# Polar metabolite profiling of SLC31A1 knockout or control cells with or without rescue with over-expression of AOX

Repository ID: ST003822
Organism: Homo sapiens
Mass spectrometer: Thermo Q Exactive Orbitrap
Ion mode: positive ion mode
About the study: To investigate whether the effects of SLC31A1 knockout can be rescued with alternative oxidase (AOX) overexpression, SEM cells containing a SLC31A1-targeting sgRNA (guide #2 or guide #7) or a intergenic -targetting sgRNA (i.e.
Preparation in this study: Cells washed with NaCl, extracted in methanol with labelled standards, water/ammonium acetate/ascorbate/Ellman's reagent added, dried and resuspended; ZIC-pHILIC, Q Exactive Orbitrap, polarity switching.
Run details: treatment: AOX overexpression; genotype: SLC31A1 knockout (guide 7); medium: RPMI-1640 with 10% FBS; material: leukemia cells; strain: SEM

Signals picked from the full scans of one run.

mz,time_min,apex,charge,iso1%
155.127,13.42,5.8e5,-,-
171.149,13.50,7.7e5,-,-
155.127,13.53,1.5e6,-,-
130.086,13.58,6.1e5,1,6
147.113,13.60,4.5e5,1,8
155.127,13.63,1.9e6,-,-
137.104,13.63,9.4e5,-,-
171.149,13.65,8.4e5,-,-
175.119,13.76,7.0e5,-,-
139.123,13.89,6.8e5,-,-
158.092,13.99,4.1e5,-,-
175.119,14.09,4.1e7,1,7
176.116,14.12,5.8e5,1,6
197.101,14.12,4.9e5,1,8
158.092,14.12,4.9e5,1,8
185.127,14.14,1.1e7,-,-
171.149,14.14,8.4e5,-,-
74.096,14.19,1.2e6,-,-
184.124,14.19,5.4e5,-,-
171.149,14.66,7.9e5,-,-
176.103,16.39,5.1e5,-,-
146.165,16.65,4.5e5,-,-
128.954,17.04,7.2e5,-,-
128.954,17.30,9.9e5,-,-
165.087,17.35,2.2e6,1,6
146.165,17.53,9.1e5,-,-
171.149,17.61,8.7e5,-,-
128.947,17.78,9.2e5,-,-
132.066,17.78,4.0e5,-,-
959.750,17.81,5.6e5,-,-
128.945,17.81,4.7e5,-,-
74.096,17.83,1.1e6,-,-
128.913,17.83,9.3e5,-,-
665.818,17.83,7.6e5,-,-
605.791,17.83,7.1e5,-,-
643.834,17.83,6.5e5,-,-
937.774,17.83,6.3e5,-,-
634.815,17.83,6.0e5,-,-
487.867,17.83,4.6e5,1,46
209.973,17.83,4.6e5,-,-
168.946,17.86,3.8e7,-,-
354.894,17.86,1.4e6,-,-
727.816,17.86,8.5e5,-,-
234.908,17.86,6.6e5,-,-
274.898,17.86,5.8e5,-,-
833.781,17.86,5.8e5,-,-
645.807,17.86,4.8e5,-,-
910.718,17.86,4.8e5,-,-
764.730,17.88,1.3e6,-,-
844.767,17.88,1.1e6,1,13
954.677,17.88,7.2e5,-,-
104.008,17.88,5.0e5,-,-
667.791,17.88,4.2e5,-,-
106.972,17.88,4.1e5,-,-
550.839,17.88,4.1e5,-,-
356.912,17.88,4.1e5,-,-
128.953,17.90,3.3e8,1,1
234.918,17.90,1.1e8,1,3
274.910,17.90,9.5e7,-,-
340.881,17.90,5.4e7,1,4
380.873,17.90,3.4e7,1,4
446.845,17.90,2.2e7,1,5
486.838,17.90,1.2e7,1,6
424.863,17.90,1.0e7,1,5
208.938,17.90,7.6e6,-,-
464.881,17.90,5.9e6,1,7
592.827,17.90,4.7e6,1,8
314.902,17.90,4.2e6,1,4
614.806,17.90,3.8e6,-,-
358.892,17.90,1.7e6,-,-
804.753,17.90,1.5e6,-,-
826.735,17.90,9.3e5,-,-
875.769,17.90,6.8e5,-,-
866.752,17.90,6.1e5,-,-
948.758,17.90,6.1e5,-,-
926.781,17.90,5.3e5,-,-
82.026,17.90,5.1e5,-,-
541.819,17.90,4.4e5,-,-
318.899,17.93,1.4e7,1,4
402.881,17.93,1.0e7,1,5
654.826,17.93,4.6e6,1,10
526.883,17.93,4.6e6,1,8
632.843,17.93,4.2e6,1,10
716.824,17.93,3.8e6,-,-
738.808,17.93,3.1e6,1,13
420.866,17.93,2.1e6,-,-
694.841,17.93,1.8e6,-,-
610.860,17.93,1.6e6,1,12
990.753,17.93,1.3e6,-,-
778.823,17.93,9.5e5,-,-
769.804,17.93,9.0e5,-,-
811.798,17.93,8.7e5,-,-
780.796,17.93,8.5e5,-,-
612.833,17.93,5.9e5,-,-
758.812,17.93,5.3e5,-,-
979.761,17.93,4.7e5,-,-
552.811,17.95,9.8e6,1,8
508.846,17.95,5.5e6,-,-
570.845,17.95,5.4e6,1,9
530.829,17.95,4.6e6,-,-
676.804,17.95,4.0e6,1,9
636.789,17.95,3.7e6,1,8
658.771,17.95,3.4e6,1,9
698.787,17.95,3.0e6,1,13
212.936,17.95,2.9e6,-,-
800.806,17.95,2.4e6,1,17
906.771,17.95,2.1e6,1,18
720.770,17.95,1.9e6,1,9
276.914,17.95,1.7e6,-,-
928.755,17.95,1.3e6,1,16
696.815,17.95,9.8e5,-,-
742.753,17.95,9.3e5,-,-
864.777,17.95,8.9e5,-,-
718.798,17.95,6.8e5,-,-
623.825,17.95,6.7e5,-,-
707.806,17.95,6.6e5,-,-
749.794,17.95,6.4e5,-,-
802.778,17.95,6.2e5,-,-
917.763,17.95,6.1e5,-,-
842.794,17.95,6.0e5,-,-
169.949,17.95,5.8e5,-,-
687.795,17.95,5.6e5,-,-
791.787,17.95,5.6e5,-,-
813.769,17.95,5.5e5,-,-
398.883,17.95,5.2e5,-,-
499.827,17.95,5.2e5,-,-
84.963,17.95,5.1e5,-,-
625.783,17.95,5.1e5,-,-
581.836,17.95,4.8e5,-,-
897.752,17.95,4.0e5,-,-
380.899,17.98,4.2e6,-,-
548.866,17.98,4.0e6,1,7
592.801,17.98,3.6e6,-,-
822.790,17.98,2.5e6,-,-
275.913,17.98,2.4e6,-,-
884.788,17.98,2.1e6,1,18
782.768,17.98,1.7e6,1,16
128.949,17.98,1.7e6,-,-
760.785,17.98,1.5e6,1,20
128.993,17.98,9.5e5,-,-
698.760,17.98,9.0e5,-,-
895.780,17.98,8.9e5,-,-
685.823,17.98,8.6e5,1,13
853.785,17.98,7.9e5,-,-
950.731,17.98,6.8e5,-,-
316.919,17.98,6.6e5,-,-
128.961,17.98,6.1e5,-,-
274.926,17.98,5.8e5,-,-
932.700,17.98,5.7e5,-,-
886.759,17.98,4.8e5,-,-
422.884,17.98,4.2e5,-,-
296.917,18.00,8.2e6,1,4
486.864,18.00,6.1e6,-,-
968.769,18.00,1.7e6,1,15
274.935,18.00,1.3e6,-,-
358.917,18.00,1.1e6,-,-
169.980,18.00,8.2e5,-,-
234.930,18.00,7.7e5,-,-
442.900,18.00,5.3e5,-,-
105.042,18.00,5.2e5,-,-
674.831,18.00,4.7e5,-,-
862.804,18.00,4.5e5,-,-
252.928,18.03,4.0e6,-,-
128.948,18.03,1.9e6,-,-
144.927,18.10,1.9e6,-,-
146.165,18.10,1.2e6,-,-
128.949,18.22,5.4e5,-,-
128.993,18.22,4.7e5,-,-
502.812,18.25,7.7e5,-,-
396.847,18.27,2.4e6,1,5
462.819,18.27,1.5e6,1,4
418.855,18.27,8.3e5,1,7
440.837,18.27,6.4e5,-,-
568.782,18.27,6.3e5,-,-
670.801,18.27,4.6e5,-,-
524.820,18.27,4.1e5,-,-
250.891,18.30,9.7e6,1,3
290.884,18.30,7.5e6,1,2
356.855,18.30,3.9e6,1,5
312.891,18.30,6.8e5,-,-
480.856,18.30,5.7e5,-,-
542.858,18.30,4.6e5,-,-
502.838,18.30,4.6e5,-,-
396.872,18.30,4.1e5,-,-
160.901,18.32,1.2e7,-,-
162.899,18.32,1.8e6,-,-
334.873,18.32,1.2e6,1,3
268.902,18.32,7.1e5,-,-
94.929,18.32,5.5e5,-,-
144.927,18.35,3.8e7,1,1
184.920,18.35,4.6e6,1,2
224.912,18.35,7.9e5,-,-
478.793,18.35,7.0e5,-,-
372.828,18.37,1.6e6,-,-
412.821,18.37,1.1e6,-,-
306.857,18.40,3.3e6,1,3
78.956,18.40,3.3e6,-,-
350.847,18.40,6.2e5,-,-
494.767,18.40,4.6e5,-,-
266.865,18.42,4.9e6,1,3
